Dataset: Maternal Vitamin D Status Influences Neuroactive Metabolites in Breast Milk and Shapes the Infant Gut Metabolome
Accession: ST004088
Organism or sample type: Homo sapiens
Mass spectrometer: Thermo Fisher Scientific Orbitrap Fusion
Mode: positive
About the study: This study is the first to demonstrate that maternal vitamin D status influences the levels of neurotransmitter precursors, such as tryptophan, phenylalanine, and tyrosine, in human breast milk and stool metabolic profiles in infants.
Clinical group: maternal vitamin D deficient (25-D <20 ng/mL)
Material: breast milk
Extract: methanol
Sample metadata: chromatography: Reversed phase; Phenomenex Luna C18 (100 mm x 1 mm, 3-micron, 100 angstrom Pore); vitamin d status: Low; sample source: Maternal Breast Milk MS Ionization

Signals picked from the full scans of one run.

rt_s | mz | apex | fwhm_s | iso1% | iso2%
1450 | 186.222 | 2.7e4 | 398 | - | -
1450 | 399.272 | 1.7e4 | 19 | 24 | -
1450 | 389.112 | 1.4e4 | 13 | - | -
1451 | 301.141 | 4.4e4 | 9 | - | -
1451 | 434.301 | 2.6e4 | 6 | - | -
1451 | 147.065 | 1.1e5 | 23 | - | -
1452 | 209.070 | 2.1e4 | 9 | - | -
1452 | 371.292 | 2.8e4 | 6 | - | -
1452 | 355.246 | 1.7e4 | 24 | - | -
1453 | 205.086 | 9.7e4 | 11 | 14 | -
1453 | 371.402 | 1.4e4 | 19 | - | -
1453 | 372.304 | 1.8e4 | 11 | - | -
1455 | 371.352 | 1.2e4 | 11 | - | -
1456 | 495.300 | 8.1e4 | 11 | 32 | -
1456 | 341.128 | 7.3e4 | 16 | 19 | -
1456 | 140.996 | 1.3e4 | 13 | - | -
1457 | 416.373 | 1.1e5 | 13 | - | -
1457 | 409.271 | 4.7e4 | 85 | 22 | -
1457 | 186.981 | 3.9e4 | 26 | - | -
1457 | 327.271 | 2.9e4 | 214 | - | -
1457 | 439.082 | 1.9e4 | 14 | - | -
1457 | 429.368 | 1.8e4 | 7 | - | -
1457 | 369.352 | 1.8e4 | 7 | - | -
1457 | 337.157 | 1.6e4 | 10 | - | -
1457 | 181.988 | 1.4e4 | 15 | - | -
1457 | 343.151 | 1.4e4 | 7 | - | -
1457 | 344.152 | 1.4e4 | 15 | - | -
1457 | 444.404 | 1.3e4 | 8 | - | -
1460 | 371.301 | 9.0e4 | 11 | - | -
1460 | 165.983 | 2.4e4 | 22 | - | -
1462 | 434.301 | 2.4e4 | 14 | - | -
1462 | 371.340 | 2.1e4 | 2 | - | -
1462 | 371.283 | 1.2e4 | 9 | - | -
1462 | 147.065 | 1.0e5 | 6 | - | -
1465 | 371.402 | 1.4e4 | 22 | - | -
1466 | 165.983 | 2.3e4 | 24 | - | -
1466 | 328.205 | 1.2e4 | 18 | - | -
1467 | 372.304 | 2.3e4 | 8 | - | -
1467 | 195.088 | 8.1e4 | 184 | - | -
1467 | 184.002 | 2.4e4 | 347 | - | -
1468 | 371.228 | 1.4e4 | 10 | - | -
1468 | 228.232 | 1.7e4 | 15 | - | -
1469 | 372.303 | 1.9e4 | 2 | - | -
1469 | 434.301 | 2.4e4 | 5 | - | -
1469 | 544.288 | 1.2e4 | 18 | - | -
1470 | 284.266 | 3.2e4 | 11 | - | -
1470 | 327.251 | 2.4e4 | 15 | 27 | -
1470 | 322.295 | 1.4e4 | 13 | - | -
1471 | 112.520 | 1.4e4 | 18 | - | -
1471 | 371.301 | 9.4e4 | 5 | 26 | -
1471 | 371.284 | 1.2e4 | 6 | - | -
1472 | 308.188 | 3.7e4 | 26 | - | -
1472 | 341.266 | 2.0e4 | 16 | - | -
1472 | 477.405 | 1.4e4 | 34 | - | -
1473 | 284.911 | 2.9e4 | 22 | - | -
1473 | 371.264 | 1.9e4 | 26 | - | -
1473 | 336.311 | 1.5e4 | 16 | - | -
1473 | 261.242 | 1.3e4 | 11 | - | -
1473 | 319.284 | 1.2e4 | 19 | - | -
1474 | 482.324 | 9.0e4 | 13 | 29 | -
1474 | 543.285 | 3.8e4 | 25 | - | -
1474 | 305.269 | 2.5e4 | 17 | - | -
1474 | 265.253 | 2.2e4 | 10 | - | -
1474 | 371.275 | 1.3e4 | 11 | - | -
1475 | 307.691 | 2.9e4 | 27 | - | -
1475 | 371.356 | 1.3e4 | 5 | - | -
1476 | 634.451 | 1.3e4 | 10 | - | -
1477 | 327.703 | 2.6e4 | 27 | - | -
1477 | 371.367 | 1.8e4 | 20 | - | -
1477 | 286.906 | 1.2e4 | 21 | - | -
1478 | 371.301 | 8.4e4 | 8 | 25 | -
1478 | 524.371 | 4.6e4 | 13 | - | -
1478 | 112.520 | 1.3e4 | 6 | - | -
1478 | 147.065 | 1.1e5 | 39 | - | -
1478 | 308.689 | 1.7e4 | 18 | - | -
1480 | 525.374 | 1.4e4 | 12 | - | -
1480 | 434.301 | 2.5e4 | 25 | - | -
1480 | 306.190 | 1.7e4 | 19 | - | -
1481 | 590.425 | 1.3e4 | 13 | 51 | -
1482 | 371.287 | 2.1e4 | 2 | - | -
1483 | 167.986 | 2.0e4 | 416 | - | -
1484 | 371.300 | 7.9e4 | 9 | 27 | -
1485 | 371.348 | 1.8e4 | 4 | - | -
1487 | 546.399 | 1.7e4 | 13 | - | -
1489 | 371.352 | 1.7e4 | 3 | - | -
1489 | 437.799 | 1.5e4 | 13 | - | -
1489 | 188.000 | 1.2e4 | 13 | - | -
1490 | 365.245 | 2.9e4 | 14 | 38 | -
1491 | 241.630 | 2.3e4 | 12 | - | -
1491 | 330.213 | 2.3e4 | 9 | 62 | -
1491 | 220.116 | 2.2e4 | 11 | 22 | -
1491 | 568.408 | 2.2e4 | 10 | 71 | -
1491 | 191.996 | 2.1e4 | 13 | - | -
1491 | 229.216 | 2.1e4 | 14 | - | -
1491 | 223.113 | 1.5e4 | 12 | - | -
1491 | 332.211 | 6.6e4 | 9 | 42 | -
1491 | 482.335 | 6.6e4 | 8 | 60 | -
1491 | 190.001 | 5.0e4 | 12 | - | -
1491 | 516.366 | 2.4e4 | 9 | 72 | -
1491 | 405.178 | 2.4e4 | 12 | - | -
1491 | 633.457 | 1.7e4 | 7 | 103 | -
1491 | 417.286 | 1.7e4 | 16 | 74 | -
1491 | 473.349 | 1.4e4 | 6 | 50 | -
1491 | 507.329 | 1.4e4 | 13 | - | -
1491 | 597.526 | 1.4e4 | 9 | - | -
1491 | 333.209 | 1.3e4 | 4 | 37 | -
1492 | 222.114 | 8.8e4 | 13 | 27 | -
1492 | 397.191 | 3.8e4 | 13 | - | -
1492 | 322.226 | 2.8e4 | 8 | - | -
1492 | 191.617 | 2.6e4 | 13 | 21 | -
1492 | 200.603 | 2.0e4 | 12 | - | -
1492 | 329.714 | 1.6e4 | 9 | - | -
1492 | 219.618 | 1.4e4 | 11 | - | -
1492 | 402.169 | 1.4e4 | 13 | - | -
1492 | 211.206 | 4.2e4 | 13 | - | -
1492 | 502.373 | 1.5e4 | 14 | - | -
1494 | 371.226 | 1.3e4 | 5 | - | -
1494 | 371.293 | 2.1e4 | 5 | - | -
1494 | 371.365 | 1.8e4 | 7 | - | -
1494 | 405.263 | 1.5e4 | 11 | - | -
1495 | 371.261 | 1.6e4 | 3 | - | -
1496 | 227.128 | 2.2e4 | 25 | - | -
1496 | 419.276 | 2.0e4 | 15 | - | -
1496 | 463.303 | 1.6e4 | 11 | - | -
1496 | 414.321 | 1.4e4 | 16 | - | -
1496 | 458.347 | 1.4e4 | 15 | - | -
1496 | 395.149 | 1.3e4 | 17 | - | -
1496 | 371.267 | 1.2e4 | 6 | - | -
1498 | 370.295 | 3.3e4 | 20 | - | -
1498 | 165.983 | 1.9e4 | 10 | - | -
1500 | 375.250 | 3.8e4 | 21 | - | -
1500 | 371.292 | 2.0e4 | 6 | - | -
1500 | 124.087 | 1.2e5 | 10 | - | -
1500 | 331.224 | 3.0e4 | 13 | - | -
1500 | 324.147 | 3.0e4 | 10 | 24 | -
1502 | 371.300 | 8.6e4 | 6 | 23 | -
1503 | 183.102 | 3.7e4 | 20 | - | -
1503 | 371.227 | 1.8e4 | 8 | - | -
1503 | 326.142 | 1.3e4 | 9 | - | -
1504 | 371.296 | 4.7e4 | 5 | - | -
1504 | 174.957 | 1.8e4 | 20 | - | -
1505 | 307.691 | 3.2e4 | 12 | 33 | -
1505 | 112.018 | 1.1e5 | 3 | - | -
1506 | 371.286 | 1.6e4 | 9 | - | -
1506 | 353.268 | 1.5e4 | 16 | - | -
1506 | 185.997 | 1.3e4 | 61 | - | -
1507 | 371.301 | 9.2e4 | 6 | - | -
1507 | 371.367 | 1.8e4 | 19 | - | -
1510 | 299.258 | 3.5e4 | 35 | 20 | -
1510 | 112.520 | 1.3e4 | 46 | - | -
1512 | 371.301 | 8.5e4 | 12 | - | -
1513 | 124.087 | 1.1e5 | 4 | - | -
1514 | 147.065 | 1.1e5 | 15 | - | -
1514 | 371.361 | 1.2e4 | 3 | - | -
1515 | 190.001 | 3.0e4 | 12 | - | -
1515 | 437.799 | 1.6e4 | 14 | 66 | -
1515 | 123.079 | 1.3e4 | 109 | - | -
1515 | 371.289 | 1.4e4 | 20 | - | -
1515 | 200.603 | 1.3e4 | 10 | - | -
1516 | 285.242 | 2.6e4 | 13 | 22 | -
1516 | 222.616 | 1.8e4 | 12 | - | -
1516 | 219.618 | 1.6e4 | 9 | - | -
1516 | 229.216 | 1.5e4 | 10 | - | -
1516 | 332.712 | 1.3e4 | 7 | - | -
1516 | 191.996 | 1.3e4 | 12 | - | -
1517 | 332.211 | 3.2e4 | 10 | - | -
1517 | 303.253 | 3.2e4 | 12 | 24 | -
1517 | 211.206 | 2.5e4 | 12 | 23 | -
1517 | 365.245 | 1.9e4 | 14 | - | -
1517 | 402.169 | 1.8e4 | 11 | - | -
1517 | 482.335 | 1.7e4 | 8 | - | -
1517 | 220.116 | 1.2e4 | 13 | - | -
1518 | 331.213 | 7.2e4 | 8 | 45 | -
1518 | 371.231 | 1.2e4 | 6 | - | -
1518 | 222.114 | 5.4e4 | 12 | - | -
1519 | 191.617 | 2.0e4 | 11 | 30 | -
1519 | 241.630 | 1.6e4 | 11 | - | -
1519 | 482.837 | 1.4e4 | 7 | - | -
1519 | 124.087 | 1.2e5 | 4 | - | -
1521 | 371.264 | 2.0e4 | 8 | - | -
1522 | 371.301 | 8.5e4 | 8 | - | -
1524 | 371.401 | 1.4e4 | 41 | - | -
1527 | 371.231 | 1.2e4 | 12 | - | -
1529 | 372.303 | 1.7e4 | 6 | - | -
1531 | 144.982 | 1.2e5 | 3 | - | -
1531 | 329.269 | 2.8e4 | 8 | - | -
1531 | 311.258 | 2.8e4 | 11 | - | -
1531 | 237.221 | 2.1e4 | 14 | 22 | -
1531 | 494.565 | 1.5e4 | 11 | - | -
1531 | 214.609 | 1.8e4 | 12 | - | -
1532 | 112.018 | 1.2e5 | 14 | - | -
1532 | 371.300 | 8.1e4 | 8 | - | -
1532 | 213.611 | 4.1e4 | 12 | 28 | -
1532 | 165.983 | 1.7e4 | 57 | - | -
1533 | 371.398 | 1.2e4 | 3 | - | -
1534 | 371.364 | 2.2e4 | 4 | - | -
1535 | 341.266 | 1.3e4 | 12 | - | -
1536 | 600.467 | 1.3e4 | 10 | - | -
1536 | 371.403 | 1.3e4 | 10 | - | -
1538 | 556.441 | 2.0e4 | 10 | 32 | -
